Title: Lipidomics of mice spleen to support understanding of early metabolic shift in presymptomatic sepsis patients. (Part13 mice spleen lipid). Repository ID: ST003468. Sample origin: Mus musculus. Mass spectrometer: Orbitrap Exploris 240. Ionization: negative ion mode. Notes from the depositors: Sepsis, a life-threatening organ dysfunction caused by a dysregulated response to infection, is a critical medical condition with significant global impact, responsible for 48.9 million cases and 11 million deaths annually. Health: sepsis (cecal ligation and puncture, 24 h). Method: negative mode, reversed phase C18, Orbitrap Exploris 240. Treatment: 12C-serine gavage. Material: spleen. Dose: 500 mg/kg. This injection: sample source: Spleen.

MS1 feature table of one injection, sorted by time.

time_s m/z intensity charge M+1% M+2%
86 590.040 4.4e5 1 48 46
86 487.112 4.2e5 - - -
86 544.038 3.7e5 1 40 -
86 982.135 3.2e5 1 44 -
86 620.093 2.6e5 - - -
86 488.112 2.3e5 - - -
86 1438.273 2.0e5 1 129 -
86 551.012 1.9e5 - - -
86 1037.131 1.8e5 - - -
86 631.986 1.8e5 - - -
86 433.103 1.8e5 - - -
86 1036.133 1.7e5 - - -
86 533.118 1.6e5 - - -
86 623.029 1.6e5 - - -
86 688.039 1.5e5 - - -
86 201.071 1.5e5 - - -
86 1035.132 1.4e5 - - -
86 733.047 1.4e5 - - -
86 622.999 1.4e5 - - -
86 227.492 1.3e5 - - -
86 645.073 5.3e5 1 46 19
86 556.305 4.5e5 - - -
86 561.040 1.8e5 - - -
86 526.091 1.7e5 - - -
87 608.988 6.4e5 1 55 60
87 619.016 5.7e5 1 53 -
87 583.985 4.7e5 1 44 -
87 591.977 2.8e5 - - -
87 605.044 1.5e5 - - -
87 611.984 1.5e5 - - -
88 623.955 6.8e5 1 42 44
88 638.833 1.3e5 - - -
89 485.338 7.1e5 1 24 -
89 677.981 4.9e5 - - -
90 478.294 6.9e5 1 26 -
90 524.299 5.6e5 1 35 -
90 221.025 3.0e5 - - -
90 787.319 1.4e5 1 49 22
90 207.976 1.3e5 - - -
91 563.033 8.8e5 1 44 28
91 462.080 7.2e5 1 19 90
91 591.987 3.3e5 1 46 32
91 447.064 3.3e5 - - -
91 225.008 3.1e5 - - -
91 417.207 2.7e5 - - -
91 466.074 2.1e5 1 25 -
91 430.096 1.3e5 - - -
92 581.957 6.0e5 1 39 57
92 637.052 2.6e5 1 55 31
92 655.976 1.3e5 1 46 66
92 609.059 2.6e5 1 51 37
92 571.929 1.9e5 1 44 87
92 653.086 1.4e5 1 58 -
93 627.981 2.1e5 1 42 74
93 229.920 1.4e5 - - -
93 225.897 1.4e5 - - -
93 239.949 1.3e5 - - -
94 449.043 1.9e5 1 40 22
94 249.978 1.6e5 - - -
94 655.061 5.9e5 1 53 42
94 663.958 2.2e5 1 54 92
94 609.037 1.6e5 - - -
94 684.016 1.3e5 1 47 43
95 673.987 2.7e5 1 54 68
97 436.283 9.0e5 1 20 3
97 215.868 2.8e5 - - -
97 229.874 1.4e5 - - -
98 217.866 1.9e5 - - -
98 228.960 1.3e5 - - -
99 681.096 1.3e5 1 60 42
100 207.837 3.6e5 - - -
100 219.175 3.4e5 1 17 -
100 552.367 1.4e5 1 34 -
100 219.845 6.5e5 - - -
100 655.976 1.6e5 1 48 61
101 683.057 7.8e5 1 51 37
101 567.088 4.4e5 1 46 32
101 691.953 3.6e5 1 49 94
101 701.982 2.3e5 1 49 68
101 521.083 1.5e5 1 42 28
101 695.948 1.4e5 1 35 25
102 462.299 4.0e5 1 26 -
102 209.834 1.3e5 - - -
103 637.053 2.0e5 1 56 40
103 547.092 1.6e5 1 30 28
104 533.041 1.3e5 1 33 -
106 205.840 3.3e5 - - -
107 596.009 5.8e5 - - -
107 261.892 1.3e5 - - -
108 210.950 8.1e5 - - -
108 299.002 2.8e5 - - -
108 502.027 8.6e5 1 33 15
108 481.969 7.0e5 1 37 79
108 445.078 4.5e5 1 30 -
108 598.007 3.4e5 1 43 25
108 440.027 2.2e5 1 40 21
108 541.980 1.9e5 1 54 70
108 203.087 1.6e5 - - -
108 440.118 1.6e5 1 24 40
108 485.963 1.6e5 1 25 -
108 516.079 1.6e5 - - -
108 204.974 1.5e5 - - -
108 506.050 1.4e5 - - -
108 473.937 1.3e5 - - -
108 523.056 1.2e5 1 35 -
109 636.031 2.3e5 1 39 33
109 655.060 1.8e5 1 46 36
109 367.185 1.6e5 - - -
109 371.066 1.3e5 1 29 -
110 607.077 6.6e5 1 45 34
110 626.002 5.3e5 1 51 65
110 563.069 3.3e5 1 40 31
110 581.994 2.3e5 1 52 66
110 447.062 2.2e5 1 40 22
112 255.822 1.7e5 - - -
113 655.977 2.8e5 1 62 72
113 638.053 2.0e5 - - -
113 666.006 1.4e5 1 51 -
113 639.051 1.3e5 - - -
115 341.049 2.8e5 - - -
115 636.349 1.3e5 1 29 -
117 221.842 4.4e5 - - -
117 257.819 1.7e5 - - -
117 637.052 3.8e5 - - -
117 645.948 1.2e5 - - -
118 578.086 4.3e5 - - -
118 587.978 2.5e5 - - -
119 695.976 9.8e5 1 50 105
119 699.971 7.0e5 1 39 -
119 683.004 6.6e5 1 61 80
119 656.101 5.0e5 1 34 -
119 695.109 5.0e5 1 64 -
119 667.116 4.8e5 1 49 43
119 719.091 4.1e5 1 69 -
119 299.026 3.6e5 - - -
119 724.007 2.5e5 - - -
119 704.007 2.4e5 1 63 93
119 697.048 1.9e5 - - -
119 441.301 1.3e5 - - -
120 203.087 1.0e6 - - -
120 607.137 1.0e6 1 48 34
120 701.086 9.1e5 1 51 46
120 664.059 5.8e5 1 62 59
120 730.039 5.8e5 1 53 -
120 371.066 5.4e5 1 25 -
120 625.105 4.9e5 1 60 34
120 203.074 4.0e5 - - -
120 1123.193 3.9e5 - - -
120 1183.170 2.6e5 - - -
120 635.059 2.6e5 1 48 -
120 695.029 2.5e5 - - -
120 615.119 2.3e5 - - -
120 738.015 2.0e5 1 58 93
120 1186.168 1.7e5 - - -
120 714.034 1.7e5 - - -
120 1158.168 1.5e5 - - -
120 625.030 1.3e5 - - -
121 720.011 9.7e5 1 71 86
121 561.131 9.3e5 - - -
121 575.107 5.8e5 1 34 -
121 562.132 5.6e5 1 57 18
121 658.004 5.4e5 1 39 -
121 623.109 4.5e5 1 51 -
121 693.035 3.8e5 - - -
121 678.062 3.3e5 1 61 -
121 669.034 2.9e5 - - -
121 1122.192 2.7e5 - - -
121 560.135 2.5e5 - - -
121 201.071 2.4e5 - - -
121 681.024 2.0e5 - - -
121 326.188 2.0e5 - - -
121 359.084 1.9e5 - - -
121 227.496 1.7e5 - - -
121 594.378 1.5e5 - - -
121 1185.170 1.4e5 - - -
121 294.885 1.4e5 - - -
121 321.904 1.4e5 - - -
121 548.297 1.3e5 - - -
121 697.110 2.9e5 - - -
121 748.044 2.6e5 1 56 -
121 606.140 2.1e5 - - -
121 678.026 1.7e5 1 68 -
121 721.091 1.5e5 - - -
121 617.116 1.4e5 - - -
121 619.058 1.4e5 - - -
122 327.233 7.9e5 - - -
122 933.338 2.9e5 - - -
122 693.134 2.8e5 - - -
122 762.057 1.6e5 1 74 -
122 952.264 1.6e5 - - -
122 1036.237 1.5e5 - - -
123 675.024 5.3e5 1 55 -
123 668.032 4.9e5 - - -
123 732.039 2.4e5 - - -
123 488.075 1.3e5 - - -
123 523.062 6.3e5 1 50 32
123 889.370 6.1e5 1 83 53
123 417.244 1.4e5 - - -
124 445.239 2.6e5 - - -
124 474.192 2.4e5 - - -
124 694.034 1.9e5 - - -
124 727.105 1.5e5 - - -
124 712.029 1.5e5 1 61 -
124 728.106 1.3e5 - - -
125 684.082 2.0e5 - - -
125 702.001 1.7e5 1 72 -
127 256.955 5.5e5 - - -
127 219.845 5.4e5 - - -
127 577.084 4.3e5 1 36 -
127 221.842 3.6e5 - - -
127 207.837 2.9e5 - - -
127 205.840 2.7e5 - - -
127 596.009 2.5e5 1 40 61
127 341.049 2.3e5 - - -
127 215.868 2.0e5 - - -
127 257.819 1.4e5 - - -
127 585.981 1.4e5 - - -
127 255.822 1.3e5 - - -
127 210.950 7.1e5 - - -
127 299.002 2.2e5 - - -
127 217.866 1.4e5 - - -
127 229.874 1.3e5 - - -
128 494.105 6.5e5 1 21 14
128 458.128 3.7e5 1 22 -
128 493.242 3.4e5 - - -
128 477.141 2.2e5 - - -
128 513.117 2.1e5 - - -
128 517.241 1.7e5 - - -
128 515.114 1.5e5 - - -
129 671.099 5.7e5 1 57 47
129 523.061 4.4e5 1 47 33
129 452.139 2.0e5 - - -
129 371.066 9.3e5 1 31 20
129 595.101 8.1e5 1 58 45
129 417.244 6.9e5 1 26 -
129 466.160 2.5e5 - - -
129 475.195 1.6e5 - - -
130 672.137 3.2e5 1 29 -
130 305.215 1.8e5 - - -
130 740.125 1.7e5 1 29 -
130 751.514 1.4e5 - - -
130 643.184 1.3e5 - - -
131 421.226 9.3e5 1 22 -
131 339.200 8.2e5 1 20 -
131 507.121 7.9e5 1 41 28
131 297.153 6.6e5 1 16 -
131 752.510 5.3e5 1 41 -
131 735.520 5.0e5 1 41 -
131 265.148 4.4e5 1 13 -
131 429.195 4.2e5 1 34 -
131 365.246 4.2e5 - - -
131 277.184 3.8e5 1 18 -
131 291.200 2.9e5 1 18 -
131 429.266 2.7e5 1 30 -
131 683.504 2.6e5 1 57 14
131 293.179 2.3e5 - - -
131 248.900 2.2e5 - - -
131 309.174 2.2e5 - - -
131 787.427 1.8e5 1 45 -
131 310.870 1.7e5 - - -
131 375.275 1.6e5 - - -
131 1358.055 1.5e5 1 69 -
131 367.243 1.4e5 - - -
131 575.196 1.4e5 1 32 -
131 785.425 1.3e5 1 71 -
131 997.810 1.3e5 1 79 -
131 474.192 6.3e5 - - -
131 604.150 3.9e5 1 32 -
131 495.221 3.1e5 1 35 -
131 249.978 2.4e5 - - -
131 542.179 2.3e5 1 26 -
131 570.847 2.2e5 - - -
131 513.226 2.0e5 - - -
131 320.886 1.8e5 - - -
132 802.095 1.2e5 - - -
132 464.163 8.5e5 1 23 -
132 803.397 3.6e5 1 64 -
132 801.400 2.8e5 1 65 -
132 373.045 1.7e5 - - -
132 207.976 1.4e5 - - -
132 806.396 1.3e5 1 66 -
132 431.032 1.3e5 - - -
133 465.207 2.9e5 - - -
133 225.897 1.6e5 - - -
133 449.044 1.3e5 - - -
133 703.473 1.3e5 - - -
133 439.096 1.2e5 - - -
134 303.233 9.7e5 1 22 -
134 494.105 7.4e5 1 19 14
134 458.128 4.8e5 1 26 -
134 452.139 3.1e5 1 21 -
134 477.141 2.5e5 1 22 34
134 561.054 2.4e5 - - -
134 859.345 2.1e5 1 68 34
134 488.116 1.7e5 - - -
134 474.103 1.7e5 - - -
134 432.160 1.6e5 - - -
134 239.949 1.5e5 - - -
134 476.099 1.3e5 - - -
134 584.078 4.8e5 1 40 37
134 666.005 3.9e5 1 50 34
134 464.074 2.7e5 1 38 85
134 300.026 2.6e5 - - -
134 717.104 2.4e5 1 63 42
134 513.117 2.2e5 1 32 63
134 301.023 1.8e5 - - -
135 655.976 6.5e5 1 48 59
135 221.025 3.3e5 - - -
135 489.246 1.6e5 - - -
135 517.241 1.4e5 - - -
135 655.063 1.3e5 - - -
136 785.092 8.2e5 1 59 -
136 637.050 7.1e5 1 53 42
136 707.076 3.8e5 1 58 88
136 734.095 3.4e5 1 64 57
136 670.029 3.4e5 1 48 -
136 493.242 3.2e5 1 31 -
136 645.947 3.0e5 1 40 76
136 591.118 1.7e5 1 48 29
136 680.057 1.7e5 1 65 -
136 711.074 1.5e5 - - -
136 447.064 1.0e6 1 41 26
136 210.950 7.6e5 - - -
136 221.842 3.4e5 - - -
136 816.022 2.9e5 1 64 44
136 299.002 2.5e5 - - -
136 215.868 2.4e5 - - -
136 573.090 1.7e5 1 52 -
136 217.866 1.6e5 - - -
136 229.874 1.4e5 - - -
136 537.114 1.4e5 - - -
136 600.109 1.3e5 1 53 -
137 256.955 5.8e5 - - -
137 219.845 5.7e5 - - -
137 787.066 4.8e5 1 78 68
137 805.993 4.7e5 1 74 93
137 660.001 2.0e5 1 56 -
137 683.057 1.7e5 1 57 -
137 257.819 1.5e5 - - -
137 795.964 1.4e5 1 80 108
137 255.822 1.3e5 - - -
137 261.892 1.3e5 - - -
138 653.080 9.0e5 1 53 36
138 672.005 7.2e5 1 49 68
138 682.035 3.8e5 - - -
138 661.979 2.8e5 1 44 106
138 207.837 2.7e5 - - -
138 341.049 2.5e5 - - -
138 205.840 2.4e5 - - -
138 232.764 2.4e5 - - -
138 230.766 1.3e5 - - -
140 464.314 4.2e5 - - -
140 593.097 2.6e5 - - -
140 620.017 1.5e5 - - -
140 591.137 5.9e5 1 42 -
140 646.992 3.6e5 - - -
140 663.997 3.6e5 - - -
140 647.989 3.4e5 - - -
140 621.092 2.3e5 - - -
141 533.118 8.5e5 1 46 29
141 608.987 7.9e5 1 48 59
141 583.986 7.5e5 1 33 -
141 203.074 6.0e5 - - -
141 417.071 5.8e5 - - -
141 1012.126 5.1e5 1 91 105
141 544.039 4.8e5 1 52 -
141 645.073 4.6e5 1 53 -
141 948.198 4.5e5 - - -
141 201.071 4.2e5 - - -
141 390.077 3.8e5 - - -
141 947.199 3.8e5 - - -
141 551.147 3.6e5 - - -
141 372.901 3.1e5 - - -
141 610.061 2.6e5 - - -
141 234.762 2.4e5 - - -
142 549.090 1.0e6 1 41 61
142 594.014 7.6e5 1 48 -
142 627.067 5.2e5 1 56 40
142 551.011 4.8e5 - - -
142 371.065 4.0e5 - - -
142 656.020 3.5e5 - - -
142 553.010 2.9e5 - - -
142 227.494 2.8e5 - - -
142 640.016 2.0e5 - - -
142 620.093 1.9e5 - - -
142 645.991 5.8e5 - - -
142 619.016 4.7e5 - - -
142 604.044 2.0e5 - - -
143 811.319 1.0e6 1 71 -
144 567.088 3.8e5 - - -
144 445.084 1.8e5 - - -
144 718.105 8.9e5 1 70 28
144 440.074 4.1e5 - - -
144 1022.155 2.4e5 1 97 -
144 816.021 1.4e5 - - -
145 785.092 8.1e5 1 62 -
145 805.992 6.3e5 1 63 63
145 707.075 4.2e5 1 58 63
145 652.045 4.0e5 1 62 35
145 796.965 3.0e5 - - -
